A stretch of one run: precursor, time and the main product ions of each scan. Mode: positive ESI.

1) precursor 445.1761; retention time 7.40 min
LARGE [above 30% of base peak] at m/z 112.052.
MEDIUM [10-30%] at m/z 136.065 223.092 401.245 445.182.
SMALL [below 10%] at m/z 62.919 89.045 102.058 123.055 128.075 129.104 130.106 140.038 142.044 147.066 152.048 153.071 175.126 201.944 205.077 207.032 221.097 231.036 234.133 238.896 252.717 265.129 272.131.

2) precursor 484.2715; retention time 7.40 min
LARGE [above 30% of base peak] at m/z 255.117 272.145 467.249.
MEDIUM [10-30%] at m/z 70.068 97.026 112.052 116.056 126.061 129.106 130.056 147.086 152.066 157.114 190.982 200.156 211.025 213.100 223.076 225.760 227.132 272.015 287.874 308.812 334.028 355.088 385.978 387.232 424.010.

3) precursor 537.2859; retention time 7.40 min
LARGE [above 30% of base peak] at m/z 281.057 282.061 504.121 537.286.
MEDIUM [10-30%] at m/z 73.046 76.021 81.082 86.095 116.029 143.092 147.075 148.065 149.050 163.198 175.117 189.055 214.114 224.076 262.173 263.132 272.156 276.177 287.752 295.021 297.117 299.173 305.020 416.055.

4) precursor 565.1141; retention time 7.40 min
LARGE [above 30% of base peak] at m/z 177.043 277.056 286.040 361.088 436.116 490.124.
MEDIUM [10-30%] at m/z 60.075 64.947 153.064 155.028 158.066 161.899 188.167 189.208 204.094 209.067 213.038 217.119 226.102 231.046 233.065 243.052 258.055 267.985 270.848 283.025 446.093 537.296.

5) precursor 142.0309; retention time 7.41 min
LARGE [above 30% of base peak] at m/z 44.051.

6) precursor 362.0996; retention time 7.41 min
LARGE [above 30% of base peak] at m/z 123.058 150.081.
MEDIUM [10-30%] at m/z 129.106.
SMALL [below 10%] at m/z 80.054 81.870 84.083 97.031 133.068 136.076 147.083 222.137 239.164 240.149.

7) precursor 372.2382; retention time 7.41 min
LARGE [above 30% of base peak] at m/z 46.066 70.069 84.082 129.113 147.082 150.079 163.049 167.050 175.121 244.140 275.181.
MEDIUM [10-30%] at m/z 53.037 74.059 88.044 101.065 102.061 110.078 123.061 124.061 130.023 136.056 149.825 152.066 179.146 181.136 187.059 226.162 239.155.

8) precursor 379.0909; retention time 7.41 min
LARGE [above 30% of base peak] at m/z 167.074.
MEDIUM [10-30%] at m/z 41.983 110.078 129.108 152.066.
SMALL [below 10%] at m/z 72.083 84.084 85.933 97.029 98.103 112.049 119.036 142.036 146.940 147.952 156.081 166.076 180.086 184.082 191.992 210.093 213.024 215.144 232.073 244.136 272.180 280.996 312.158.

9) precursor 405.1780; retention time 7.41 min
LARGE [above 30% of base peak] at m/z 84.052 112.059 130.057 147.080 167.072.
MEDIUM [10-30%] at m/z 94.066 97.056 101.075 102.059 127.991 129.106 129.908 136.062 149.029 153.071 158.072 168.076 175.123 180.975 192.010 210.097 213.096 232.075 240.110 241.080 259.097 276.129 277.080.

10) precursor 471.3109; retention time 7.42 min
LARGE [above 30% of base peak] at m/z 72.081 471.311.
MEDIUM [10-30%] at m/z 225.096.
SMALL [below 10%] at m/z 70.071 84.083 126.060 129.106 130.053 147.083 204.086 208.065 211.149 226.162 227.112 237.101 238.083 273.120 274.103 291.112 325.246 372.259 374.176 387.114 435.190.

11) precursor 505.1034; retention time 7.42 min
LARGE [above 30% of base peak] at m/z 152.061.
MEDIUM [10-30%] at m/z 364.083 471.320.
SMALL [below 10%] at m/z 72.081 86.100 117.943 123.055 136.069 157.103 162.085 243.046 249.040 258.042 296.094 308.104 311.170 312.938 340.852 358.090 359.179 376.193 390.164 398.085 413.017 427.894 440.174 469.233 470.134.

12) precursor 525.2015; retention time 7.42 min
LARGE [above 30% of base peak] at m/z 120.046 136.064 152.062 343.133 428.066 483.981 516.267.
MEDIUM [10-30%] at m/z 50.964 57.982 62.022 70.063 123.060 129.111 137.061 198.959 202.086 214.088 233.093 241.089 297.118 298.068 308.094 329.085 341.807 348.074 366.944 376.103 384.004.

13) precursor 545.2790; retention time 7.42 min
LARGE [above 30% of base peak] at m/z 301.199.
MEDIUM [10-30%] at m/z 70.066 136.066 152.062 155.091 196.903 204.139 283.056 310.123 332.256 398.183 416.210 449.946 469.711 470.061 504.548 505.657 509.069 527.113 527.274.
SMALL [below 10%] at m/z 358.117 358.769 359.237 360.066 364.437 399.171 401.035 403.202.

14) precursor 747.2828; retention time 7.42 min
LARGE [above 30% of base peak] at m/z 180.093.
MEDIUM [10-30%] at m/z 444.036.
SMALL [below 10%] at m/z 40.017 85.940 151.068 168.877 189.835 217.130 330.082 330.212 357.279 382.689 423.739 483.214 500.364 545.117 545.291 551.940 552.340 553.863 606.094 626.109 630.297 671.176 672.130 696.701 703.289 738.843.

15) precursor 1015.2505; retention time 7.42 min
LARGE [above 30% of base peak] at m/z 180.099 571.327.
MEDIUM [10-30%] at m/z 136.080 217.793 226.132 295.282 418.731 429.445 432.225 477.221 478.936 541.854 563.697 605.931 628.577 645.610 668.085 705.188 709.359 730.391 741.390 743.300 747.056 747.191 747.437 747.613 882.080 886.196.

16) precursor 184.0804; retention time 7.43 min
LARGE [above 30% of base peak] at m/z 71.075 86.099 98.986 125.005.
MEDIUM [10-30%] at m/z 60.083.
SMALL [below 10%] at m/z 45.035 56.051 80.976 104.111 166.072 184.083.

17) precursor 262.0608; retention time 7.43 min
LARGE [above 30% of base peak] at m/z 86.098 125.005 184.973.
MEDIUM [10-30%] at m/z 71.075 98.986.
SMALL [below 10%] at m/z 58.066 60.082 70.070 84.084 85.032 104.110 140.943 151.054 158.956 161.967 166.070 166.959 179.988 182.092 184.078 202.986 244.053 262.065.

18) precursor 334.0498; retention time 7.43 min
LARGE [above 30% of base peak] at m/z 86.103 97.033 132.019 147.087 184.969.
MEDIUM [10-30%] at m/z 41.042 70.068 71.070 76.023 87.047 98.989 100.031 101.007 110.066 112.006 113.048 122.031 123.056 124.059 125.060 128.023 130.055 134.026 136.072 137.072 156.073 158.955 172.049.

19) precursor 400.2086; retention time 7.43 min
LARGE [above 30% of base peak] at m/z 97.029 102.058 136.069 155.084 250.105 251.100 329.202.
MEDIUM [10-30%] at m/z 56.049 70.067 98.033 103.064 127.091 137.067 175.123 187.120 237.145 266.173 294.165 299.112 311.198 326.192 383.220.
SMALL [below 10%] at m/z 69.033 84.046 112.092 145.035 146.037 152.088.

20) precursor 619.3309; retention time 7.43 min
LARGE [above 30% of base peak] at m/z 619.330.
SMALL [below 10%] at m/z 84.081 137.071 200.107 205.220 209.084 238.929 239.170 240.143 250.103 251.109 258.119 274.115 276.145 294.177 297.147 310.343 312.111 328.198 329.217 341.153 363.180 380.081 400.247 514.282 584.292 601.311 602.294.

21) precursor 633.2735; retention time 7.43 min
LARGE [above 30% of base peak] at m/z 501.217 509.085 619.341 633.265.
MEDIUM [10-30%] at m/z 70.071 112.109 147.082 165.083 225.085 265.028 309.151 311.039 315.102 320.360 328.198 336.275 352.071 376.152 388.063 443.793 487.198 494.981 505.198 514.257 571.065 600.426 615.224 616.256.

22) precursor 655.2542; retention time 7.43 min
LARGE [above 30% of base peak] at m/z 171.083 557.086 593.175 633.250 655.263.
MEDIUM [10-30%] at m/z 106.031 127.083 189.088 282.962 284.007 297.307 310.053 311.185 352.039 377.863 405.140 423.097 436.963 467.098 478.825 483.202 506.545 509.094 555.316 571.296 577.359 582.530 614.666.

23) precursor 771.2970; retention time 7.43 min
LARGE [above 30% of base peak] at m/z 771.307.
SMALL [below 10%] at m/z 72.079 82.100 121.874 154.899 178.224 181.053 191.165 193.907 196.251 225.178 266.150 298.675 314.142 332.945 349.158 357.689 370.452 401.021 418.202 443.373 458.870 487.267 499.252 501.874 508.337 521.539 526.223.

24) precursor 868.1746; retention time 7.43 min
LARGE [above 30% of base peak] at m/z 256.775 361.155 369.231 727.030 771.284 868.177.
MEDIUM [10-30%] at m/z 159.015 169.824 191.076 193.229 194.789 201.948 225.955 227.069 259.075 263.890 268.114 299.830 309.143 327.775 334.946 365.132 365.438 369.839 371.069 386.451 395.107 397.323.

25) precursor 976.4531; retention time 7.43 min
LARGE [above 30% of base peak] at m/z 976.454.
MEDIUM [10-30%] at m/z 528.220.
SMALL [below 10%] at m/z 179.050 204.098 214.121 236.924 243.816 246.147 338.895 366.159 377.196 396.184 424.372 427.426 449.239 478.167 479.874 480.192 490.016 507.925 613.569 635.615 679.250 699.812 725.685 744.872 758.473 814.389.

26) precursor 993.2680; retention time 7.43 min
LARGE [above 30% of base peak] at m/z 993.271.
MEDIUM [10-30%] at m/z 646.185 976.467.
SMALL [below 10%] at m/z 204.103 283.981 346.215 348.058 419.131 437.165 464.123 512.973 517.136 537.316 550.406 566.212 598.152 601.170 621.287 703.405 713.358 724.951 725.628 740.793 757.057 763.571 864.223 975.277 976.902.

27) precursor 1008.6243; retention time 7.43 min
LARGE [above 30% of base peak] at m/z 70.066 226.126 274.161 318.133 731.333 993.040 993.284 993.541.
MEDIUM [10-30%] at m/z 177.937 241.906 245.092 279.117 289.239 290.117 305.048 339.304 444.169 484.999 508.397 517.251 646.164 669.568 676.367 705.665 735.565 740.571 742.339 767.098.

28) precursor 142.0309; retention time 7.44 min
LARGE [above 30% of base peak] at m/z 44.052.
SMALL [below 10%] at m/z 96.061.

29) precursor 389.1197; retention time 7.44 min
LARGE [above 30% of base peak] at m/z 122.075 152.057.
MEDIUM [10-30%] at m/z 129.060 268.052.
SMALL [below 10%] at m/z 44.052 52.082 57.012 63.979 67.034 70.070 71.087 81.045 101.064 108.916 110.075 111.009 115.071 120.922 123.060 126.041 130.061 136.064 140.083 147.065 149.026 170.068 220.043 250.048.

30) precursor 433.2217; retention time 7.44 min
LARGE [above 30% of base peak] at m/z 175.130 415.210 433.228.
MEDIUM [10-30%] at m/z 70.073 84.081 110.076 112.088 113.075 116.073 122.081 124.947 136.972 149.028 152.061 158.102 167.084 170.029 182.089 192.091 213.073 215.130 221.078 227.143 234.932 236.857 269.135 304.184 398.183.

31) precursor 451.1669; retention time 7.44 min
LARGE [above 30% of base peak] at m/z 67.977 70.070 72.081 80.088 84.046 84.957 98.988 102.058 116.070 126.060 130.057 136.067 137.076 142.035 147.077 148.046 156.046 169.105 170.027 179.048 201.036 203.064 216.997 231.102 251.104 331.181 404.428 433.225.

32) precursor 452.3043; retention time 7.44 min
LARGE [above 30% of base peak] at m/z 84.082 136.066.
MEDIUM [10-30%] at m/z 46.060 58.066 61.002 70.067 101.883 115.059 130.060 145.123 147.124 148.050 162.029 173.100 188.086 202.058 237.091 256.892 261.826 265.317 280.130 287.097 314.172 323.073 337.229 354.332 398.458 434.112.

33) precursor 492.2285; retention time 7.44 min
LARGE [above 30% of base peak] at m/z 216.122.
MEDIUM [10-30%] at m/z 84.042 87.094 88.989 110.072 134.158 141.993 156.085 162.848 174.196 177.117 182.907 194.054 195.067 207.101 217.092 219.160 240.180 243.059 247.275 272.103 297.675 306.062 336.161 345.086 347.112 400.846 408.704.

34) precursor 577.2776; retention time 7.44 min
LARGE [above 30% of base peak] at m/z 72.083 577.285.
MEDIUM [10-30%] at m/z 70.067 73.066 121.021 121.140 129.167 152.814 157.070 158.067 161.040 170.062 175.132 184.078 190.164 198.056 207.249 236.974 250.108 253.947 255.742 269.728 294.167 302.109 339.188 340.782 360.152 390.048.

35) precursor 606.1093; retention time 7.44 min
LARGE [above 30% of base peak] at m/z 152.061 444.045.
SMALL [below 10%] at m/z 135.035 248.094 346.066 453.141 544.114 588.239.

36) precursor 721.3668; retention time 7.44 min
LARGE [above 30% of base peak] at m/z 152.061 444.057 721.357.
MEDIUM [10-30%] at m/z 471.321.
SMALL [below 10%] at m/z 44.074 46.052 58.923 71.071 89.969 275.284 363.702 395.216 403.143 404.207 470.211 470.555 476.215 513.521 516.120 519.286 522.982 556.108 560.262 563.867 572.718 586.673 603.840 606.032.

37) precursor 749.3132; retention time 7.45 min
LARGE [above 30% of base peak] at m/z 204.095 366.156 528.198 721.380.
MEDIUM [10-30%] at m/z 138.066 168.069 186.076 386.059 425.189 569.246 651.129.
SMALL [below 10%] at m/z 49.004 56.029 80.064 98.979 132.854 144.075 163.065 180.061 181.062 195.087 207.777 222.103 227.815 314.741 352.137 384.194 404.061.

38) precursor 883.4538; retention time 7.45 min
LARGE [above 30% of base peak] at m/z 528.217 883.458.
MEDIUM [10-30%] at m/z 204.091 413.120 438.718 587.248 749.409.
SMALL [below 10%] at m/z 188.073 204.971 217.037 333.944 336.068 356.783 366.161 404.052 412.115 428.092 443.080 458.804 466.139 466.315 476.230 567.966 568.274 579.096 582.978 583.267 597.066.

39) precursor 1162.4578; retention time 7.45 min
LARGE [above 30% of base peak] at m/z 846.435 875.123 883.487 883.746.
MEDIUM [10-30%] at m/z 278.042 291.263 292.896 362.184 378.377 423.991 426.404 484.903 558.354 581.710 588.093 619.215 626.127 662.854 679.338 685.072 722.796 759.174 799.376 810.396 819.390 827.298 864.537 883.157.

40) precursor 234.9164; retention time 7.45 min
LARGE [above 30% of base peak] at m/z 123.063 124.066.
MEDIUM [10-30%] at m/z 45.967 55.043 56.056 57.036 60.068 70.067 73.013 78.035 80.051 81.042 83.064 84.083 85.047 88.024 88.984 95.992 98.059 102.051 104.847 106.033 107.117 111.055 114.062 125.082 136.936 186.049.

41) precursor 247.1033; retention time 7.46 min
LARGE [above 30% of base peak] at m/z 136.067.
SMALL [below 10%] at m/z 84.045 112.045 119.043 148.068 174.079 190.079 202.078 230.074.

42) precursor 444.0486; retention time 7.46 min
LARGE [above 30% of base peak] at m/z 136.066 152.062.
MEDIUM [10-30%] at m/z 97.034 148.062 184.078 246.108 264.116 300.787 346.050.
SMALL [below 10%] at m/z 76.106 83.037 94.042 103.877 111.856 112.092 119.837 120.074 135.035 144.038 146.183 150.076 154.036 158.082 175.149 181.042 181.952 185.109 200.105.

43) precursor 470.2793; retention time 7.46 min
LARGE [above 30% of base peak] at m/z 84.083 238.078 386.119 470.284.
MEDIUM [10-30%] at m/z 130.055 179.058 208.073 226.086 256.093 434.159.
SMALL [below 10%] at m/z 111.050 136.071 162.024 172.044 173.096 176.076 183.790 189.015 192.064 192.992 229.075 243.053 271.057 274.108 291.083 337.244 355.250 416.127.

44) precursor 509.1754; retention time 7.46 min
LARGE [above 30% of base peak] at m/z 70.068 131.075 136.062 156.071 174.085 179.056 208.059 233.068 291.073 344.111 362.109 368.041 434.141 470.275 490.449.
MEDIUM [10-30%] at m/z 150.143 152.047 173.094 189.046 199.108 200.941 201.086 203.082 205.069 221.080 229.122 235.115 235.794.

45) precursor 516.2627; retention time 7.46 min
LARGE [above 30% of base peak] at m/z 401.229 516.264.
MEDIUM [10-30%] at m/z 80.069 129.111 133.047 136.067 156.075 175.134 180.188 198.231 216.096 224.914 234.101 259.104 282.884 288.277 292.944 299.346 344.864 361.131 366.178 371.863 383.203 384.203 387.170 399.904 401.990 423.204.

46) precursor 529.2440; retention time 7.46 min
LARGE [above 30% of base peak] at m/z 170.092 187.114 205.124 355.884 425.375.
MEDIUM [10-30%] at m/z 136.067 139.119 146.855 157.844 169.063 174.816 175.815 176.151 199.108 204.091 226.970 236.213 247.112 250.110 250.786 266.786 283.099 291.966 303.112 303.687 306.948 307.081 313.137.

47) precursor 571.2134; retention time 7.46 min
LARGE [above 30% of base peak] at m/z 295.108.
MEDIUM [10-30%] at m/z 380.984.
SMALL [below 10%] at m/z 44.907 145.040 152.028 161.994 179.039 182.814 209.106 209.891 212.063 214.047 226.179 227.175 259.002 270.049 271.045 276.182 301.260 304.670 307.820 309.077 318.788 325.343 348.082 358.058 367.435 368.664.

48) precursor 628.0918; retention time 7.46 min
LARGE [above 30% of base peak] at m/z 314.973 466.024.
MEDIUM [10-30%] at m/z 86.095 92.898 174.051 212.190 223.084 243.050 266.984 269.146 272.110 277.059 285.231 287.755 295.113 296.955 312.662 346.048 363.375 368.033 372.126 374.760 398.273 415.030 427.005 486.963 505.859 508.673.

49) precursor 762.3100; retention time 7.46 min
LARGE [above 30% of base peak] at m/z 204.095 309.143.
MEDIUM [10-30%] at m/z 186.080.
SMALL [below 10%] at m/z 126.062 172.068 177.944 184.059 197.051 213.088 220.905 241.904 260.890 272.205 273.120 274.101 291.133 292.120 296.960 308.723 321.103 324.886 358.968 359.424 366.161 453.186 471.205 657.275 749.852.

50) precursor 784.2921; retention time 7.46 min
LARGE [above 30% of base peak] at m/z 784.301.
MEDIUM [10-30%] at m/z 493.185.
SMALL [below 10%] at m/z 152.198 169.996 174.100 204.085 204.758 220.919 238.037 240.028 248.969 259.810 262.049 274.101 278.338 292.110 298.240 309.138 314.065 331.173 332.933 335.394 349.097 377.128 377.385 403.493 425.784 433.749.

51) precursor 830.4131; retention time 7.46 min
LARGE [above 30% of base peak] at m/z 830.422.
MEDIUM [10-30%] at m/z 602.284 683.355 784.289.
SMALL [below 10%] at m/z 70.064 178.881 205.180 206.834 227.110 246.030 246.875 274.864 284.164 300.982 303.036 314.205 326.139 350.183 356.170 386.081 417.490 425.917 438.233 455.220 584.268 784.435 784.773 812.394.

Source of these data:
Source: Homo sapiens
Instrument: ABI Sciex 6600 TripleTOF
Preparation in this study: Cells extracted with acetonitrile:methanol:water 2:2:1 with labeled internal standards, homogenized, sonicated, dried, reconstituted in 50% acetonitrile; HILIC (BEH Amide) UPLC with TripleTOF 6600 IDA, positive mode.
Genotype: YEATS9 knockdown
Strain: MCF-7
Material: breast cancer cells
Run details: sample source: MCF-7 cell
Title: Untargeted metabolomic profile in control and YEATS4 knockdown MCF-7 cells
